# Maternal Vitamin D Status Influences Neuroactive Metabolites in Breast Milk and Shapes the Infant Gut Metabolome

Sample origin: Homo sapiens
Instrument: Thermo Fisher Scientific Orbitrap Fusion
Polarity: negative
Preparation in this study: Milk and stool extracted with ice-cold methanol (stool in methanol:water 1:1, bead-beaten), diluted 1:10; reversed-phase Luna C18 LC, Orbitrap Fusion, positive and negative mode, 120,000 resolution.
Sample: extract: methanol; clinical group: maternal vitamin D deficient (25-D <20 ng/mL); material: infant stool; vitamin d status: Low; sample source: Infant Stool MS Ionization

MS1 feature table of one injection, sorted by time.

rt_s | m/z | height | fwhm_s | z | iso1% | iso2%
1915 | 116.921 | 2.3e4 | 49 | - | - | -
1915 | 117.929 | 2.1e4 | 22 | - | - | -
1915 | 593.406 | 2.0e4 | 3 | - | - | -
1915 | 177.040 | 1.8e4 | 3 | - | - | -
1917 | 202.071 | 1.9e4 | 3 | - | - | -
1918 | 318.969 | 3.7e4 | 8 | - | - | -
1919 | 384.192 | 4.3e4 | 2 | - | - | -
1919 | 318.991 | 2.9e4 | 11 | - | - | -
1919 | 132.923 | 6.2e4 | 9 | - | - | -
1921 | 362.983 | 4.3e4 | 3 | - | - | -
1921 | 509.362 | 1.9e4 | 5 | - | - | -
1923 | 134.895 | 1.2e5 | 4 | - | - | -
1923 | 176.843 | 7.1e4 | 11 | - | - | -
1923 | 362.983 | 5.4e4 | 7 | - | - | -
1923 | 180.840 | 4.4e4 | 24 | - | - | -
1923 | 117.019 | 3.6e4 | 2 | - | - | -
1923 | 202.071 | 1.8e4 | 5 | - | - | -
1925 | 100.934 | 1.2e5 | 1 | - | - | -
1925 | 134.895 | 7.2e4 | 2 | - | - | -
1925 | 362.985 | 3.1e4 | 4 | - | - | -
1925 | 362.956 | 4.6e4 | 9 | - | - | -
1926 | 132.923 | 5.7e4 | 5 | - | - | -
1926 | 101.934 | 2.1e4 | 7 | - | - | -
1926 | 100.934 | 1.2e5 | 3 | - | - | -
1928 | 381.195 | 2.4e4 | 12 | - | - | -
1929 | 202.071 | 1.7e4 | 9 | - | - | -
1929 | 100.934 | 1.0e5 | 2 | - | - | -
1929 | 617.482 | 9.3e4 | 20 | 1 | 40 | -
1929 | 178.843 | 6.2e4 | 33 | - | - | -
1929 | 429.213 | 5.9e4 | 10 | 1 | 20 | 6
1929 | 519.391 | 4.2e4 | 20 | - | - | -
1929 | 176.843 | 6.8e4 | 19 | - | - | -
1929 | 178.840 | 4.1e4 | 19 | - | - | -
1930 | 100.934 | 1.2e5 | 3 | - | - | -
1930 | 136.892 | 5.0e4 | 8 | - | - | -
1930 | 135.895 | 1.8e4 | 17 | - | - | -
1933 | 101.934 | 1.9e4 | 3 | - | - | -
1933 | 318.991 | 2.8e4 | 3 | - | - | -
1935 | 362.956 | 5.2e4 | 12 | - | - | -
1935 | 362.982 | 4.4e4 | 12 | - | - | -
1935 | 318.969 | 3.4e4 | 19 | - | - | -
1935 | 318.970 | 2.2e4 | 7 | - | - | -
1935 | 144.067 | 2.2e4 | 6 | - | - | -
1935 | 100.934 | 1.3e5 | 7 | - | - | -
1935 | 145.924 | 2.2e4 | 27 | - | - | -
1935 | 101.934 | 2.1e4 | 6 | - | - | -
1936 | 115.921 | 1.3e5 | 1 | - | - | -
1936 | 117.019 | 5.0e4 | 5 | - | - | -
1937 | 362.986 | 3.4e4 | 5 | - | - | -
1938 | 362.956 | 5.5e4 | 14 | - | - | -
1938 | 112.986 | 3.9e4 | 6 | - | - | -
1939 | 202.072 | 1.6e4 | 2 | - | - | -
1941 | 101.934 | 2.0e4 | 2 | 1 | 9 | -
1943 | 362.958 | 3.4e4 | 9 | - | - | -
1943 | 116.921 | 2.1e4 | 21 | - | - | -
1944 | 100.934 | 7.3e4 | 3 | - | - | -
1944 | 318.968 | 3.8e4 | 4 | - | - | -
1944 | 318.991 | 3.7e4 | 4 | - | - | -
1944 | 409.205 | 3.5e4 | 6 | - | - | -
1944 | 418.973 | 3.1e4 | 4 | - | - | -
1944 | 473.283 | 2.4e4 | 2 | - | - | -
1944 | 325.184 | 2.4e4 | 6 | 1 | 20 | -
1945 | 132.923 | 5.9e4 | 4 | - | - | -
1945 | 362.983 | 5.2e4 | 14 | - | - | -
1945 | 117.019 | 4.6e4 | 3 | - | - | -
1945 | 112.985 | 3.6e4 | 4 | - | - | -
1945 | 117.929 | 2.2e4 | 29 | - | - | -
1945 | 244.985 | 2.1e4 | 4 | - | - | -
1946 | 134.895 | 6.6e4 | 4 | - | - | -
1947 | 132.923 | 5.1e4 | 3 | - | - | -
1948 | 101.934 | 2.3e4 | 6 | 1 | 15 | -
1948 | 134.895 | 8.3e4 | 7 | - | - | -
1948 | 117.019 | 7.1e4 | 2 | - | - | -
1948 | 158.082 | 5.4e4 | 3 | 1 | 8 | -
1948 | 362.956 | 4.9e4 | 6 | - | - | -
1948 | 112.986 | 4.4e4 | 4 | - | - | -
1948 | 344.979 | 2.9e4 | 3 | - | - | -
1948 | 144.067 | 2.4e4 | 4 | - | - | -
1948 | 177.040 | 2.3e4 | 2 | - | - | -
1948 | 145.924 | 2.1e4 | 10 | - | - | -
1948 | 162.982 | 1.9e4 | 2 | - | - | -
1949 | 617.482 | 8.4e4 | 3 | - | - | -
1949 | 576.956 | 7.3e4 | 3 | - | - | -
1950 | 318.991 | 2.8e4 | 5 | - | - | -
1951 | 202.071 | 2.0e4 | 3 | - | - | -
1952 | 101.934 | 2.1e4 | 3 | - | - | -
1953 | 162.982 | 1.7e4 | 12 | - | - | -
1955 | 318.969 | 2.9e4 | 7 | - | - | -
1956 | 362.956 | 4.4e4 | 13 | - | - | -
1956 | 101.934 | 1.8e4 | 4 | - | - | -
1957 | 362.983 | 3.9e4 | 14 | - | - | -
1958 | 362.959 | 3.2e4 | 4 | - | - | -
1960 | 117.019 | 5.3e4 | 2 | - | - | -
1960 | 177.040 | 1.8e4 | 7 | - | - | -
1961 | 202.085 | 1.8e4 | 9 | - | - | -
1961 | 318.991 | 2.0e4 | 12 | - | - | -
1964 | 318.969 | 2.3e4 | 10 | - | - | -
1964 | 117.929 | 2.0e4 | 19 | - | - | -
1966 | 101.934 | 1.8e4 | 4 | - | - | -
1967 | 362.956 | 3.7e4 | 10 | - | - | -
